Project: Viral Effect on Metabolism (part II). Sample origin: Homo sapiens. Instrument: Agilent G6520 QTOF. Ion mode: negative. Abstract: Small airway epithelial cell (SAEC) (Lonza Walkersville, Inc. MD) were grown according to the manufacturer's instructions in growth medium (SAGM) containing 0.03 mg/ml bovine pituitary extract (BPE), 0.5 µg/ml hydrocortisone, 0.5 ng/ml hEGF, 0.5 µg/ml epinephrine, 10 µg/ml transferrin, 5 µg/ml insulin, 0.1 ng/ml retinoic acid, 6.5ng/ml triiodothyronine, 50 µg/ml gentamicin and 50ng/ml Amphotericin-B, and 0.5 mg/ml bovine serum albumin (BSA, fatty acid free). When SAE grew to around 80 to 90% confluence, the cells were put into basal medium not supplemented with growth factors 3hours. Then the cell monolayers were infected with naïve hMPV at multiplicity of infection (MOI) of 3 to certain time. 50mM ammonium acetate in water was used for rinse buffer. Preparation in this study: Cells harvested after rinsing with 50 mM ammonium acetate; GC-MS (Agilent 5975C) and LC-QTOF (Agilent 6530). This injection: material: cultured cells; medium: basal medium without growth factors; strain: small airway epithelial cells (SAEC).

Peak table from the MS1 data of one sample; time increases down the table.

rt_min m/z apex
32.26 210.927 1.6e3
32.27 706.994 9.9e2
32.31 307.011 1.8e3
32.34 196.993 9.3e2
32.37 263.100 1.1e3
32.37 287.101 9.2e2
32.39 211.064 1.5e3
32.39 386.817 9.6e2
32.44 261.057 1.9e3
32.44 156.949 1.1e3
32.46 984.993 9.8e2
32.47 448.265 1.1e3
32.47 261.124 1.1e3
32.51 194.057 1.1e3
32.51 186.974 1.1e3
32.52 234.049 1.2e3
32.52 352.035 1.1e3
32.57 318.150 1.2e3
32.61 269.247 1.2e3
32.64 347.013 9.6e2
32.69 275.105 2.0e3
32.69 341.029 1.6e3
32.69 248.049 1.3e3
32.69 188.939 1.0e3
32.71 233.924 1.2e3
32.71 447.269 1.2e3
32.72 416.264 1.4e3
32.72 276.048 9.8e2
32.74 288.908 1.2e3
32.74 194.982 1.1e3
32.77 325.183 1.3e3
32.77 293.178 9.2e2
32.77 185.151 9.2e2
32.79 258.923 1.5e3
32.81 220.065 1.3e3
32.81 607.381 1.2e3
32.84 327.015 2.0e3
32.84 215.036 1.7e3
32.84 192.069 1.1e3
32.87 180.992 2.5e3
32.91 316.063 9.9e2
32.91 347.011 9.2e2
32.92 248.049 1.6e3
32.92 262.072 1.4e3
32.94 448.261 1.0e3
32.96 211.062 1.4e3
32.96 365.257 1.1e3
32.97 344.992 1.3e3
32.99 318.148 1.1e3
32.99 347.082 9.2e2
33.02 275.105 1.9e3
33.04 210.930 1.2e3
33.04 263.104 1.1e3
33.04 352.035 9.1e2
33.07 706.992 1.0e3
33.14 262.074 1.4e3
33.16 365.109 1.4e3
33.16 196.996 1.2e3
33.16 276.049 9.2e2
33.17 253.072 2.6e3
33.17 156.949 1.1e3
33.17 365.261 1.1e3
33.19 194.939 1.3e3
33.19 326.021 9.2e2
33.21 334.141 9.1e2
33.22 351.094 1.8e3
33.22 339.200 9.2e2
33.26 380.975 1.7e3
33.27 248.047 1.9e3
33.27 291.102 1.3e3
33.31 204.911 1.0e3
33.31 194.984 9.2e2
33.32 261.057 1.8e3
33.32 311.168 1.4e3
33.34 269.249 1.3e3
33.34 178.043 9.5e2
33.34 261.123 9.2e2
33.36 276.051 1.0e3
33.39 447.272 1.2e3
33.39 194.985 1.1e3
33.41 334.142 1.0e3
33.41 194.055 9.9e2
33.42 286.046 9.2e2
33.42 263.102 9.1e2
33.44 258.920 1.4e3
33.44 135.971 1.3e3
33.46 344.991 1.1e3
33.47 311.168 1.2e3
33.47 188.939 1.1e3
33.47 134.973 9.4e2
33.49 307.013 1.6e3
33.49 288.912 9.2e2
33.51 480.966 1.0e3
33.51 116.998 9.7e2
33.52 318.148 1.2e3
33.52 292.893 1.1e3
33.54 220.064 1.2e3
33.57 271.020 1.3e3
33.66 237.090 1.2e3
33.71 311.171 9.9e2
